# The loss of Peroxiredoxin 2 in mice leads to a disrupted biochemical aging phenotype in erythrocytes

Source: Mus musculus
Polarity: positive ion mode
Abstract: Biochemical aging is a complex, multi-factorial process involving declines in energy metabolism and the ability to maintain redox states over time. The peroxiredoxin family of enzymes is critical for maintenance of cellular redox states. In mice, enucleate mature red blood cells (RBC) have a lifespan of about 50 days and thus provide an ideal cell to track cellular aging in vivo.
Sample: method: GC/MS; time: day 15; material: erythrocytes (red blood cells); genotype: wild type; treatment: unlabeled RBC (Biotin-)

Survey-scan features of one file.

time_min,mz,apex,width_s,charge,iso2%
16.91,179.2,6.3e4,6,-,-
16.92,357.2,7.2e4,1,-,-
16.92,221.4,8.8e4,1,-,-
16.92,204.1,7.2e4,3,-,-
16.92,97.2,6.5e4,2,-,-
16.93,135.1,9.0e4,5,-,-
16.94,177.1,1.2e5,2,-,-
16.95,280.3,1.0e5,2,-,-
16.95,119.1,1.0e5,1,-,-
16.95,268.1,8.2e4,5,-,-
16.95,356.2,7.2e4,7,-,-
16.95,277.9,6.3e4,1,-,-
16.95,340.1,7.5e4,5,-,-
16.95,279.2,6.7e4,4,-,-
16.97,72.3,1.7e5,1,-,-
16.97,135.1,1.1e5,9,-,-
16.97,205.3,1.8e5,12,-,-
16.97,163.0,8.7e4,2,-,-
16.97,146.2,8.3e4,4,-,-
16.97,118.8,7.2e4,2,-,-
16.97,193.1,2.6e5,20,-,-
16.97,294.8,9.0e4,4,-,-
16.98,132.0,6.4e4,4,-,-
16.99,206.0,2.5e5,3,-,-
16.99,327.0,1.6e5,7,-,-
16.99,192.2,1.4e5,1,-,-
16.99,197.1,7.8e4,2,-,-
16.99,266.6,7.2e4,4,-,-
17.00,119.0,9.0e4,2,-,-
17.00,132.9,1.6e5,1,-,-
17.00,72.0,9.7e4,3,-,-
17.00,328.0,8.2e4,2,-,-
17.00,266.1,7.8e4,3,-,-
17.00,268.1,6.4e4,4,-,-
17.02,219.3,6.9e4,4,-,-
17.02,190.4,1.1e5,2,-,-
17.02,269.2,7.1e4,1,-,-
17.02,194.0,7.5e4,3,-,-
17.03,204.3,1.0e5,3,-,-
17.03,52.2,6.2e4,1,-,-
17.04,72.4,2.2e5,2,-,-
17.04,192.1,1.4e5,4,-,-
17.04,295.2,7.0e4,2,-,-
17.05,340.2,1.4e5,2,-,-
17.05,280.0,1.1e5,3,-,-
17.05,266.1,9.2e4,1,-,-
17.06,248.9,8.9e4,5,-,-
17.06,59.1,8.6e4,3,-,-
17.07,177.2,1.1e5,2,-,-
17.07,325.9,7.3e4,9,-,-
17.07,71.7,6.6e4,2,-,-
17.07,253.1,6.6e4,6,-,-
17.07,356.1,6.2e4,6,-,-
17.07,163.2,6.1e4,3,-,-
17.08,251.1,7.8e4,4,-,-
17.08,221.1,1.8e5,4,-,-
17.09,222.2,6.2e4,6,-,-
17.09,429.1,2.2e5,5,-,-
17.10,327.1,1.3e5,4,-,-
17.10,146.2,9.9e4,6,-,-
17.10,210.1,7.7e4,4,-,-
17.10,131.0,6.5e4,2,-,-
17.10,165.1,6.3e4,4,-,-
17.10,280.4,1.7e5,2,-,-
17.10,204.6,7.6e4,3,-,-
17.10,145.2,7.6e4,2,-,-
17.11,429.3,1.5e5,2,-,-
17.11,340.4,9.6e4,3,-,-
17.12,72.4,2.8e5,5,-,-
17.12,326.1,9.9e4,3,-,-
17.12,279.3,7.0e4,7,-,-
17.12,97.0,6.9e4,2,-,-
17.12,249.2,7.4e4,5,-,-
17.12,190.6,1.8e5,1,-,-
17.12,428.7,7.8e4,1,-,-
17.12,71.9,7.5e4,3,-,-
17.14,145.7,8.4e4,1,-,-
17.14,189.0,6.7e4,2,-,-
17.15,118.8,1.1e5,2,-,-
17.15,95.4,7.3e4,4,-,-
17.16,204.8,1.1e5,5,-,-
17.16,131.2,6.5e4,3,-,-
17.16,280.4,1.7e5,3,-,-
17.16,219.2,6.4e4,1,-,-
17.16,431.2,6.3e4,3,-,-
17.17,205.2,2.0e5,1,-,-
17.17,325.1,1.6e5,5,-,-
17.17,430.2,1.2e5,2,-,-
17.17,401.1,9.1e4,4,-,-
17.17,239.1,6.7e4,1,-,-
17.18,269.1,8.8e4,1,-,-
17.18,190.1,8.6e4,6,-,-
17.18,340.1,7.1e4,1,-,-
17.19,97.2,7.4e4,1,-,-
17.19,253.1,6.7e4,2,-,-
17.19,163.1,6.2e4,2,-,-
17.20,194.1,8.4e4,2,-,-
17.20,96.7,9.9e4,3,-,-
17.20,135.1,1.1e5,10,-,-
17.20,328.2,7.3e4,2,-,-
17.21,280.2,1.1e5,4,-,-
17.21,354.8,7.3e4,1,-,-
17.22,179.1,9.0e4,2,-,-
17.22,149.1,1.0e5,4,-,-
17.22,265.1,1.4e5,3,-,-
17.22,428.9,1.3e5,3,-,-
17.22,117.0,6.3e4,2,-,-
17.24,340.5,1.5e5,2,-,-
17.24,223.1,8.5e4,4,-,-
17.24,132.6,9.9e4,3,-,-
17.25,135.3,6.6e4,3,-,-
17.25,146.5,1.8e5,3,-,-
17.25,250.2,6.6e4,2,-,-
17.26,268.1,6.9e4,2,-,-
17.26,71.3,6.1e4,2,-,-
17.26,190.5,9.2e4,3,-,-
17.27,429.2,1.5e5,3,-,-
17.27,355.1,1.6e5,5,-,-
17.27,312.9,8.0e4,1,-,-
17.27,118.8,7.4e4,3,-,-
17.27,130.7,6.6e4,1,-,-
17.28,220.7,8.5e4,1,-,-
17.28,327.3,8.4e4,4,-,-
17.28,294.5,6.3e4,2,-,-
17.29,280.4,2.3e5,2,-,-
17.29,430.1,8.2e4,9,-,-
17.29,96.9,6.9e4,1,-,-
17.29,117.3,6.6e4,3,-,-
17.29,163.0,7.1e4,3,-,-
17.29,339.2,7.0e4,1,-,-
17.29,116.8,6.9e4,1,-,-
17.30,134.2,9.4e4,3,-,-
17.30,355.3,1.3e5,1,-,-
17.31,55.2,6.5e4,2,-,-
17.31,204.2,6.7e4,4,-,-
17.32,190.2,9.2e4,2,-,-
17.32,295.2,9.2e4,2,-,-
17.33,250.3,7.8e4,3,-,-
17.33,428.9,1.5e5,2,-,-
17.33,324.5,7.2e4,4,-,-
17.33,149.2,7.1e4,3,-,-
17.34,489.1,7.3e4,2,-,-
17.34,205.4,2.1e5,2,-,-
17.34,279.8,9.0e4,2,-,-
17.35,119.0,8.7e4,3,-,-
17.35,96.0,2.4e5,4,-,-
17.35,355.1,1.8e5,2,-,-
17.36,132.8,1.6e5,2,-,-
17.36,77.1,8.0e4,2,-,-
17.36,205.0,1.6e5,3,-,-
17.36,328.1,6.5e4,2,-,-
17.37,160.9,7.3e4,2,-,-
17.37,343.2,1.5e5,3,-,-
17.37,105.0,6.2e4,3,-,-
17.37,340.8,3.0e5,2,-,-
17.37,265.1,1.4e5,4,-,-
17.37,415.1,9.7e4,2,-,-
17.38,355.3,1.2e5,2,-,-
17.38,249.1,1.0e5,12,-,-
17.38,59.1,9.3e4,9,-,-
17.38,194.2,6.7e4,1,-,-
17.38,95.6,1.3e5,3,-,-
17.38,342.9,9.7e4,2,-,-
17.38,203.1,6.7e4,1,-,-
17.39,279.0,7.7e4,2,-,-
17.39,251.0,6.3e4,5,-,-
17.40,429.2,2.4e5,1,-,-
17.40,57.1,8.1e4,3,-,-
17.40,253.2,6.7e4,3,-,-
17.40,75.0,1.8e5,10,-,-
17.40,146.3,1.2e5,2,-,-
17.40,131.2,1.0e5,1,-,-
17.40,222.2,7.5e4,1,-,-
17.40,129.2,7.2e4,2,-,-
17.40,204.4,6.1e4,4,-,-
17.41,163.1,8.0e4,3,-,-
17.41,96.9,6.5e4,2,-,-
17.41,311.4,3.0e5,2,1,15
17.41,210.2,9.3e4,2,-,-
17.41,55.1,9.0e4,3,-,-
17.41,295.1,8.4e4,1,-,-
17.41,179.1,8.1e4,2,-,-
17.42,220.5,9.5e4,2,-,-
17.42,177.2,9.2e4,3,-,-
17.42,71.3,7.2e4,10,-,-
17.42,203.7,6.7e4,2,-,-
17.43,357.1,6.6e4,2,-,-
17.43,72.1,1.2e5,2,-,-
17.43,145.3,6.6e4,2,-,-
17.44,280.4,1.4e5,1,-,-
17.44,219.4,7.8e4,2,-,-
17.44,89.0,6.5e4,6,-,-
17.44,132.2,6.6e4,1,-,-
17.44,190.2,6.9e4,5,-,-
17.45,96.8,6.1e4,3,-,-
17.46,220.9,1.3e5,1,-,-
17.46,197.2,8.5e4,2,-,-
17.46,329.1,6.6e4,1,1,-
17.46,431.1,6.2e4,1,-,-
17.46,205.8,2.4e5,2,-,-
17.46,268.2,9.1e4,1,-,-
17.46,414.7,6.5e4,1,-,-
17.47,132.2,7.8e4,1,-,-
17.48,205.1,2.4e5,1,-,-
17.48,221.2,2.0e5,3,-,-
17.49,192.4,1.8e5,2,-,-
17.49,219.1,6.3e4,4,-,-
17.50,149.0,1.5e5,1,-,-
17.50,197.1,9.0e4,1,-,-
17.51,89.0,6.4e4,1,-,-
17.51,265.1,1.3e5,7,-,-
17.51,367.4,6.7e4,3,-,-
17.51,194.4,6.3e4,1,-,-
17.52,204.7,1.8e5,3,-,-
17.52,161.3,7.9e4,1,-,-
17.52,119.1,7.5e4,3,-,-
17.52,328.2,6.2e4,8,-,-
17.53,59.1,7.8e4,1,-,-
17.53,326.0,7.1e4,2,-,-
17.54,69.1,8.2e4,2,-,-
17.54,327.9,6.9e4,5,-,-
17.54,249.1,8.5e4,10,-,-
17.55,146.3,1.2e5,1,-,-
17.55,135.1,9.9e4,2,-,-
17.55,97.1,6.8e4,6,-,-
17.55,176.1,6.7e4,3,-,-
17.55,430.1,1.2e5,1,-,-
17.55,398.9,6.9e4,2,-,-
17.56,194.1,6.2e4,4,-,-
17.56,269.0,6.2e4,1,-,-
17.56,264.6,9.8e4,2,-,-
17.56,89.0,8.1e4,4,-,-
17.56,57.2,7.4e4,1,-,-
17.57,118.8,1.0e5,3,-,-
17.57,190.5,9.3e4,1,-,-
17.58,280.6,2.4e5,1,-,-
17.58,354.8,1.0e5,2,-,-
17.59,190.0,8.6e4,1,-,-
17.59,205.2,1.6e5,2,-,-
17.60,284.3,6.2e4,1,-,-
17.60,117.2,6.2e4,2,-,-
17.61,72.4,2.6e5,1,-,-
17.61,146.6,2.5e5,2,-,-
17.61,55.1,9.1e4,2,-,-
17.61,357.2,6.5e4,3,-,-
17.61,280.0,1.0e5,2,-,-
17.62,265.1,1.7e5,5,-,-
17.62,415.2,9.1e4,2,-,-
17.62,203.3,8.0e4,3,-,-
17.62,134.2,6.3e4,3,-,-
17.62,356.1,1.1e5,2,-,-
17.62,190.4,6.5e4,2,-,-
17.63,340.0,8.4e4,1,-,-
17.63,77.1,7.5e4,2,-,-
17.63,119.1,9.5e4,5,-,-
17.63,204.2,6.4e4,4,-,-
17.64,146.1,7.5e4,3,-,-
17.64,133.4,1.3e5,2,-,-
17.65,114.8,6.5e4,2,-,-
17.65,354.3,7.0e4,2,-,-
17.66,132.5,1.1e5,2,-,-
17.66,253.2,9.1e4,4,-,-
17.66,251.0,7.6e4,2,-,-
17.66,329.1,6.1e4,2,-,-
17.66,279.3,8.2e4,4,-,-
17.66,265.3,7.8e4,3,-,-
17.66,489.1,6.1e4,2,-,-
17.68,203.9,8.0e4,1,-,-
17.68,145.2,6.6e4,1,-,-
17.68,431.1,6.3e4,2,-,-
17.68,205.4,1.3e5,3,-,-
17.68,193.6,1.0e5,2,-,-
17.68,326.1,9.1e4,7,-,-
17.68,162.3,6.9e4,2,-,-
17.68,96.8,8.7e4,2,-,-
17.68,57.2,7.5e4,1,-,-
17.69,177.0,1.2e5,5,-,-
17.69,253.0,8.8e4,2,-,-
17.70,266.3,9.7e4,2,-,-
17.70,103.1,7.6e4,2,-,-
17.72,95.2,6.1e4,4,-,-
17.72,179.3,7.3e4,2,-,-
17.73,205.9,2.1e5,4,-,-
17.73,354.7,8.2e4,2,-,-
17.73,204.9,1.6e5,2,-,-
17.73,149.1,9.7e4,3,-,-
17.73,117.1,7.4e4,3,-,-
17.73,328.0,7.1e4,3,-,-
17.74,134.2,6.8e4,2,-,-
17.74,356.2,6.4e4,3,-,-
17.75,55.2,7.7e4,2,-,-
17.75,280.3,1.2e5,2,-,-
17.75,132.1,1.1e5,1,-,-
17.75,430.1,9.2e4,2,-,-
17.75,119.1,9.2e4,3,-,-
17.75,279.6,6.9e4,3,-,-
17.76,135.1,1.2e5,1,-,-
17.76,220.2,7.3e4,2,-,-
17.76,268.1,6.9e4,2,-,-
17.77,428.8,8.6e4,2,-,-
17.77,190.2,7.1e4,2,-,-
17.77,203.8,7.2e4,3,-,-
17.78,177.1,8.8e4,2,-,-
17.78,415.1,1.4e5,1,-,-
17.78,190.7,2.3e5,2,-,-
17.78,203.1,8.5e4,1,-,-
17.79,55.2,8.2e4,1,-,-
17.79,148.7,6.6e4,2,-,-
17.80,71.7,8.3e4,1,-,-
17.81,248.7,6.4e4,4,-,-
17.81,324.3,6.5e4,2,-,-
17.81,118.7,6.3e4,4,-,-
17.82,210.2,1.0e5,1,1,-
17.82,340.5,1.1e5,4,-,-
17.82,77.1,6.8e4,3,-,-
17.83,96.4,1.1e5,1,-,-
17.83,135.1,8.6e4,2,-,-
17.83,279.0,6.6e4,6,-,-
17.83,195.1,6.8e4,1,-,-
17.83,163.0,7.1e4,2,-,-
17.84,265.3,1.3e5,5,-,-
17.85,190.6,1.2e5,2,-,-
17.85,75.1,1.6e5,6,-,-
17.85,79.1,7.8e4,1,-,-
17.86,219.2,7.0e4,3,-,-
17.86,192.1,1.4e5,7,-,-
17.86,134.8,7.8e4,3,-,-
17.86,268.2,7.8e4,4,-,-
17.86,117.2,6.5e4,1,-,-
17.87,146.6,2.3e5,3,-,-
17.87,249.0,1.1e5,8,-,-
17.87,149.2,9.2e4,1,-,-
17.87,119.2,7.8e4,6,-,-
17.87,264.7,7.7e4,4,-,-
17.87,367.5,7.2e4,2,-,-
17.87,72.3,1.8e5,5,-,-
17.87,220.7,9.7e4,2,-,-
17.88,205.9,2.0e5,1,-,-
17.88,325.0,1.6e5,4,-,-
17.88,251.2,9.7e4,1,-,-
17.88,134.1,7.5e4,7,-,-
17.88,188.9,6.8e4,1,-,-
17.88,97.3,6.6e4,4,-,-
17.88,356.2,6.2e4,4,-,-
17.88,95.9,2.5e5,4,-,-
17.88,210.2,8.5e4,3,-,-
17.88,197.3,6.9e4,3,-,-
17.89,96.7,9.6e4,2,-,-
17.89,115.0,7.8e4,6,-,-
17.90,340.5,9.5e4,1,-,-
17.90,189.2,6.8e4,1,-,-
17.90,280.3,1.5e5,3,-,-
17.92,223.2,6.6e4,1,-,-
17.92,71.9,9.9e4,2,-,-
17.92,146.2,8.2e4,3,-,-
17.93,204.6,1.2e5,5,-,-
17.93,222.2,6.9e4,3,-,-
17.93,266.3,8.2e4,3,-,-
17.93,59.1,6.8e4,2,-,-
17.93,203.3,6.7e4,1,-,-
17.94,295.1,8.2e4,3,-,-
17.94,328.0,6.4e4,5,-,-
17.94,197.2,8.0e4,3,-,-
17.95,250.9,7.8e4,1,-,-
17.95,190.3,8.3e4,3,-,-
17.96,250.1,6.4e4,6,-,-
17.96,132.6,1.4e5,2,-,-
17.96,176.9,1.0e5,3,-,-
17.96,324.5,8.9e4,1,-,-
17.97,267.1,3.0e5,4,1,-
17.97,176.2,6.3e4,1,-,-
17.98,339.7,7.7e4,2,-,-
17.99,266.3,1.0e5,1,-,-
17.99,367.4,6.9e4,2,-,-
18.00,326.8,1.4e5,1,-,-
18.00,71.9,1.0e5,1,-,-
18.00,250.5,6.5e4,2,-,-
18.00,96.1,2.2e5,9,-,-
18.02,134.1,8.5e4,1,-,-
18.02,279.3,7.0e4,2,-,-
